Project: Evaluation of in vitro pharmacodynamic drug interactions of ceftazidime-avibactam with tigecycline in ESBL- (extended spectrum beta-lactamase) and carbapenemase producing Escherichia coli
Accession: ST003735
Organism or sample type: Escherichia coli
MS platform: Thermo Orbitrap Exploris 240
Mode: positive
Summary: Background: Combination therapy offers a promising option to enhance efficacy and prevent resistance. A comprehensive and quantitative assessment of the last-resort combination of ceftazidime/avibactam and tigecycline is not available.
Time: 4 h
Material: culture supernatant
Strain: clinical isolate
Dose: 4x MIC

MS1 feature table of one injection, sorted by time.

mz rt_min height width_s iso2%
187.123 1.57 9.6e5 3 -
288.289 1.57 9.4e5 4 -
188.201 1.57 7.0e5 3 -
251.175 1.57 6.7e5 3 -
167.081 1.57 6.6e5 4 -
402.238 1.57 6.5e5 5 -
319.169 1.57 6.0e5 5 -
277.154 1.57 5.8e5 4 -
295.163 1.57 5.4e5 5 -
336.228 1.57 5.3e5 3 -
358.368 1.57 5.3e5 4 -
326.153 1.57 5.0e5 4 -
151.123 1.59 6.6e6 5 -
163.123 1.59 1.0e6 9 -
246.243 1.60 4.4e6 5 -
230.248 1.60 1.3e6 5 -
373.197 1.60 1.0e6 7 -
86.060 1.60 6.5e5 11 -
243.149 1.62 1.6e6 7 -
171.113 1.62 7.6e5 6 -
603.359 1.63 2.5e6 4 -
280.165 1.63 2.0e6 5 -
381.163 1.63 1.7e6 5 -
397.137 1.63 1.3e6 5 -
341.170 1.63 1.0e6 4 -
686.396 1.63 6.0e5 5 -
494.811 1.63 5.3e5 5 -
170.117 1.63 5.3e5 7 -
589.344 1.63 4.9e5 4 -
243.170 1.65 2.2e6 4 -
515.343 1.65 1.3e6 3 -
279.132 1.65 9.3e5 7 -
309.121 1.65 5.7e5 3 -
501.292 1.65 5.0e5 5 -
257.149 1.66 4.1e6 6 -
271.165 1.66 3.1e6 6 -
329.207 1.66 2.5e6 5 -
416.239 1.66 2.2e6 6 -
363.191 1.66 1.6e6 4 -
169.097 1.66 8.8e5 7 -
228.123 1.66 6.5e5 5 -
437.276 1.66 5.2e5 5 -
140.070 1.66 5.0e5 7 -
355.165 1.68 6.7e6 3 -
552.339 1.68 5.3e6 3 -
344.218 1.68 4.5e6 4 -
315.191 1.68 4.2e6 4 -
343.186 1.68 3.5e6 3 -
345.202 1.68 2.7e6 4 -
330.202 1.68 2.2e6 3 -
347.196 1.68 2.1e6 3 -
293.149 1.68 2.1e6 7 -
402.223 1.68 1.9e6 4 -
305.149 1.68 1.9e6 3 -
414.260 1.68 1.8e6 5 -
329.171 1.68 1.7e6 5 -
596.365 1.68 1.5e6 4 -
404.218 1.68 1.5e6 3 -
313.176 1.68 1.5e6 5 -
411.260 1.68 1.4e6 6 -
385.245 1.68 1.4e6 5 -
400.244 1.68 1.4e6 4 -
402.239 1.68 1.2e6 3 -
323.160 1.68 1.1e6 4 -
406.234 1.68 1.1e6 4 -
372.192 1.68 1.0e6 4 -
214.107 1.68 9.9e5 3 -
202.216 1.68 9.1e5 4 -
430.255 1.68 8.5e5 5 -
388.223 1.68 8.2e5 3 -
285.181 1.68 8.2e5 4 -
365.207 1.68 8.0e5 4 -
308.160 1.68 7.5e5 4 -
325.176 1.68 7.4e5 4 -
298.176 1.68 7.2e5 7 -
386.207 1.68 7.0e5 6 -
129.102 1.68 6.8e5 13 -
310.176 1.68 6.2e5 6 -
441.234 1.68 4.9e5 9 -
197.128 1.69 6.5e6 4 -
360.191 1.69 6.0e6 4 -
324.192 1.69 5.7e6 4 -
291.134 1.69 5.7e6 4 -
225.123 1.69 5.3e6 4 -
72.081 1.69 5.1e6 7 -
183.092 1.69 5.1e6 3 -
328.187 1.69 4.9e6 6 -
386.228 1.69 4.9e6 4 -
211.108 1.69 4.4e6 4 -
390.202 1.69 4.3e6 4 -
150.058 1.69 4.0e6 164 -
261.090 1.69 3.7e6 4 -
247.111 1.69 3.7e6 4 -
338.207 1.69 3.1e6 4 -
183.113 1.69 3.0e6 4 -
201.123 1.69 2.9e6 5 -
290.113 1.69 2.9e6 3 -
272.103 1.69 2.8e6 3 -
295.111 1.69 2.3e6 3 -
301.176 1.69 2.2e6 3 -
378.148 1.69 2.2e6 3 -
189.102 1.69 2.2e6 6 -
570.349 1.69 2.1e6 6 -
326.171 1.69 2.0e6 5 -
242.150 1.69 2.0e6 3 -
364.184 1.69 1.9e6 4 -
455.323 1.69 1.9e6 4 -
381.213 1.69 1.8e6 3 -
782.501 1.69 1.8e6 4 -
277.154 1.69 1.7e6 4 -
408.213 1.69 1.7e6 6 -
699.464 1.69 1.7e6 3 -
372.213 1.69 1.7e6 4 -
137.107 1.69 1.6e6 9 -
377.171 1.69 1.6e6 5 -
371.229 1.69 1.5e6 4 -
208.097 1.69 1.4e6 4 -
163.050 1.69 1.3e6 3 -
346.176 1.69 1.3e6 5 -
228.134 1.69 1.3e6 7 -
172.097 1.69 1.3e6 5 -
97.040 1.69 1.3e6 4 -
602.285 1.69 1.2e6 3 -
747.391 1.69 1.2e6 3 -
337.176 1.69 1.1e6 5 -
167.081 1.69 1.1e6 5 -
231.113 1.69 1.0e6 7 -
380.158 1.69 9.9e5 4 -
215.118 1.69 9.2e5 4 -
287.160 1.69 9.2e5 5 -
228.417 1.69 9.0e5 8 -
157.097 1.69 9.0e5 3 -
568.298 1.69 8.9e5 3 -
337.223 1.69 8.9e5 8 -
443.250 1.69 8.9e5 9 -
254.150 1.69 8.8e5 5 -
589.379 1.69 8.5e5 5 -
322.176 1.69 7.5e5 5 -
324.228 1.69 7.4e5 3 -
233.095 1.69 7.4e5 5 -
84.043 1.69 7.3e5 3 -
397.244 1.69 7.2e5 6 -
182.081 1.69 6.6e5 10 -
273.127 1.69 6.5e5 6 -
464.238 1.69 6.4e5 4 -
323.196 1.69 6.2e5 6 -
305.170 1.69 6.1e5 5 -
115.086 1.69 5.7e5 7 -
378.201 1.69 5.6e5 4 -
478.254 1.69 5.6e5 7 -
223.108 1.69 5.6e5 4 -
427.255 1.69 4.9e5 5 -
181.097 1.71 6.3e6 4 -
412.223 1.71 5.8e6 4 -
620.365 1.71 3.8e6 4 -
683.433 1.71 2.3e6 4 -
669.418 1.71 2.2e6 5 -
229.118 1.71 2.2e6 7 -
126.055 1.71 2.2e6 5 -
685.449 1.71 2.1e6 4 -
443.323 1.71 2.0e6 5 -
572.365 1.71 1.8e6 6 -
600.396 1.71 1.8e6 5 -
235.108 1.71 1.4e6 6 -
60.044 1.71 1.3e6 18 -
618.352 1.71 1.1e6 3 -
187.108 1.71 1.1e6 6 -
592.345 1.71 9.6e5 3 -
657.418 1.71 9.2e5 4 -
300.155 1.71 8.7e5 7 -
150.091 1.71 8.0e5 6 -
466.293 1.71 7.6e5 6 -
249.160 1.71 7.3e5 5 -
452.277 1.71 5.7e5 6 -
185.092 1.73 5.1e6 5 -
227.103 1.73 4.6e6 6 -
489.274 1.73 3.0e6 5 -
276.134 1.73 1.9e6 4 -
482.297 1.73 1.3e6 5 -
552.375 1.73 1.3e6 6 -
209.092 1.74 2.6e6 6 -
643.438 1.74 1.4e6 18 -
169.133 1.74 1.0e6 6 -
650.375 1.74 8.2e5 6 -
406.197 1.76 4.7e6 8 -
382.140 1.76 3.8e6 6 -
782.537 1.76 2.0e6 18 -
686.488 1.76 1.4e6 6 -
195.113 1.76 1.3e6 19 -
655.438 1.76 1.2e6 10 -
245.179 1.76 1.2e6 6 -
364.129 1.76 1.0e6 6 -
626.317 1.76 8.4e5 4 -
469.229 1.76 6.1e5 4 -
163.086 1.76 5.7e5 4 -
573.349 1.76 5.3e5 14 -
220.118 1.76 5.3e5 7 -
768.522 1.77 2.4e6 14 -
784.553 1.77 2.0e6 7 -
263.150 1.77 7.0e5 6 -
